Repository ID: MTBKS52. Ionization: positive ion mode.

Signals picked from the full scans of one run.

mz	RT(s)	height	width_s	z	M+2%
117.961	651	9.1e0	6	-	-
236.932	651	8.7e0	3	-	-
101.016	651	5.1e0	2	-	-
284.902	652	5.1e0	4	-	-
130.013	653	6.4e0	6	-	-
520.225	654	1.2e1	6	-	-
278.207	654	1.5e1	6	-	-
102.136	655	6.1e0	4	-	-
155.969	655	6.1e0	4	-	-
112.969	657	1.0e1	7	-	-
139.019	657	9.1e0	2	-	-
101.073	657	8.1e0	8	-	-
110.021	658	3.2e1	36	-	-
100.513	658	2.9e1	32	-	-
110.523	658	7.1e0	5	-	-
141.961	659	3.9e1	2	-	-
100.018	659	7.7e0	13	-	-
101.510	659	5.1e0	13	-	-
111.989	660	1.4e1	8	-	-
184.983	660	2.1e1	4	-	-
142.990	660	6.1e0	8	-	-
130.968	661	2.6e1	11	-	-
100.014	661	1.0e1	5	-	-
144.981	661	6.1e0	4	-	-
100.512	662	3.0e1	19	-	-
182.984	662	1.8e1	6	-	-
169.981	662	1.8e1	2	-	-
141.960	663	4.0e1	3	-	-
128.955	663	3.3e1	25	-	-
186.960	664	2.7e1	5	-	-
186.952	664	2.0e1	4	-	-
527.200	665	4.7e1	5	1	-
505.220	665	3.4e1	4	-	-
558.131	665	1.9e1	6	-	-
145.957	665	1.2e1	8	-	-
112.965	666	8.4e0	5	-	-
165.977	666	7.7e0	5	-	-
145.930	666	7.3e0	6	-	-
494.277	667	7.8e0	8	-	-
154.995	668	1.6e1	7	-	-
142.999	668	8.1e0	3	-	-
487.218	668	3.1e1	3	-	-
469.206	668	1.0e1	4	-	-
143.956	670	1.8e1	5	-	-
112.520	670	1.6e1	9	-	-
117.966	670	1.1e1	4	-	-
101.511	670	9.0e0	4	-	-
337.252	671	3.5e1	6	-	-
337.259	671	3.4e1	6	-	-
452.212	671	2.2e1	6	-	-
145.954	672	9.1e0	3	-	-
110.024	672	2.8e1	4	-	-
258.875	672	5.1e0	4	-	-
114.970	673	6.8e0	10	-	-
528.192	673	2.6e1	5	-	-
111.523	673	2.4e1	21	-	-
469.198	673	2.2e1	4	-	-
111.987	673	1.5e1	5	-	-
113.019	673	1.2e1	3	-	-
267.136	673	5.1e0	4	-	-
469.209	674	2.8e1	3	-	-
983.425	674	6.1e0	4	-	-
488.212	674	2.1e1	6	-	-
139.022	674	9.1e0	7	-	-
633.137	675	2.2e1	5	-	-
470.202	675	9.8e0	3	-	-
184.985	675	2.7e1	17	-	-
636.152	675	7.1e0	5	-	-
543.280	676	1.0e1	3	-	-
101.071	676	8.1e0	3	-	-
600.143	676	6.1e0	3	-	-
143.958	677	1.6e1	6	-	-
1015.440	677	6.1e0	5	-	-
112.522	677	2.1e1	9	-	-
101.077	677	1.1e1	3	-	-
537.268	678	5.6e1	5	-	-
169.980	678	8.1e0	10	-	-
536.163	678	5.9e0	3	-	-
143.963	679	3.0e1	7	-	-
130.015	679	7.1e0	4	-	-
452.215	680	4.3e1	4	-	-
184.072	680	1.2e1	4	-	-
117.965	680	1.0e1	5	-	-
240.090	680	2.4e1	5	-	-
521.028	680	1.1e1	4	-	-
141.961	681	4.0e1	9	-	-
412.190	681	3.0e1	7	-	-
288.619	681	1.1e1	4	-	-
100.514	681	3.2e1	9	-	-
128.957	681	2.7e1	12	-	-
137.984	681	6.1e0	5	-	-
130.967	682	2.1e1	2	-	-
184.982	682	2.0e1	7	-	-
142.993	682	9.1e0	3	-	-
169.972	682	1.2e1	4	-	-
580.245	683	3.7e1	4	-	-
115.972	683	2.1e1	13	-	-
165.992	683	1.1e1	4	-	-
461.129	683	5.4e0	4	-	-
601.215	683	3.7e1	6	-	-
633.141	683	3.2e1	6	-	-
561.222	683	3.1e1	3	-	-
139.022	683	7.1e0	5	-	-
144.989	684	5.1e0	4	-	-
333.233	684	4.3e1	5	-	-
130.973	684	1.9e1	4	-	-
636.141	684	1.5e1	5	-	-
261.211	685	4.1e1	5	-	-
488.209	685	1.3e1	4	-	-
440.261	685	8.1e0	3	-	-
497.280	685	4.2e1	3	-	-
336.245	685	3.4e1	5	-	-
169.976	685	8.5e0	4	-	-
523.248	686	4.8e1	5	-	-
460.261	686	2.4e1	3	-	-
489.228	686	2.1e1	8	-	-
112.966	686	1.2e1	4	-	-
500.244	687	1.2e1	6	-	-
114.971	687	6.1e0	5	-	-
139.030	687	6.1e0	5	-	-
143.962	688	2.2e1	4	-	-
111.523	689	2.8e1	22	-	-
101.015	689	7.1e0	6	-	-
577.169	689	7.1e0	5	-	-
487.218	689	5.0e1	4	-	-
102.033	689	7.8e0	5	-	-
139.990	690	4.5e1	29	-	-
112.519	690	1.4e1	13	-	-
169.979	690	8.1e0	4	-	-
158.962	690	5.2e1	12	-	-
275.190	690	1.3e1	4	-	-
635.128	690	7.1e0	4	-	-
110.022	691	3.1e1	22	-	-
287.618	691	8.1e0	4	-	-
186.959	692	3.2e1	10	-	-
500.231	692	2.1e1	4	-	-
117.956	692	8.3e0	2	-	-
165.987	692	8.1e0	5	-	-
241.189	692	7.1e0	8	-	-
1014.460	692	5.1e0	4	-	-
392.152	693	1.1e1	3	-	-
111.965	693	6.1e0	4	-	-
101.071	693	1.2e1	4	-	-
114.974	693	6.1e0	5	-	-
527.200	694	4.3e1	7	-	-
113.966	694	4.2e1	8	-	-
229.037	694	9.1e0	4	-	-
178.995	694	8.1e0	3	-	-
469.206	695	4.8e1	6	-	-
542.276	695	4.4e1	8	-	-
560.145	695	1.8e1	5	-	-
302.968	695	1.2e1	5	-	-
538.270	695	4.9e1	3	-	-
529.210	695	4.5e1	7	-	-
243.880	695	8.1e0	4	-	-
128.953	696	2.3e1	9	-	-
278.605	696	7.1e0	4	-	-
563.155	696	1.4e1	4	-	-
165.984	696	1.2e1	4	-	-
101.511	697	9.1e0	4	-	-
598.266	697	9.1e0	3	-	-
507.236	697	4.3e1	6	-	-
139.989	697	3.7e1	10	-	-
112.522	697	1.6e1	7	-	-
158.962	698	4.7e1	4	-	-
579.231	698	3.5e1	6	-	-
597.264	698	2.9e1	5	-	-
223.991	698	9.1e0	6	-	-
497.276	699	2.0e1	5	-	-
113.020	699	1.5e1	5	-	-
337.252	699	4.8e1	5	-	-
568.193	699	2.0e1	5	-	-
142.990	699	6.0e0	5	-	-
261.211	700	5.4e1	5	-	-
102.103	700	7.5e0	3	-	-
561.211	700	7.1e0	5	-	-
571.186	700	1.5e1	3	-	-
158.006	700	9.1e0	4	-	-
102.507	700	5.1e0	6	-	-
579.241	701	4.9e1	5	-	-
115.970	701	2.5e1	10	-	-
601.192	701	9.1e0	5	-	-
407.172	701	8.1e0	5	-	-
154.998	701	7.4e0	3	-	-
128.953	702	2.6e1	5	-	-
182.970	702	2.3e1	7	-	-
236.934	702	8.1e0	6	-	-
101.070	703	1.5e1	3	-	-
114.083	703	6.1e0	4	-	-
139.993	704	4.2e1	5	-	-
165.984	704	8.1e0	3	-	-
100.963	704	5.1e0	3	-	-
130.970	704	2.3e1	10	-	-
100.016	705	1.2e1	12	-	-
522.236	705	3.1e1	5	-	-
110.022	705	2.7e1	15	-	-
111.980	705	1.2e1	2	-	-
478.254	705	8.3e0	3	-	-
597.257	706	3.0e1	8	-	-
139.030	707	7.2e0	4	-	-
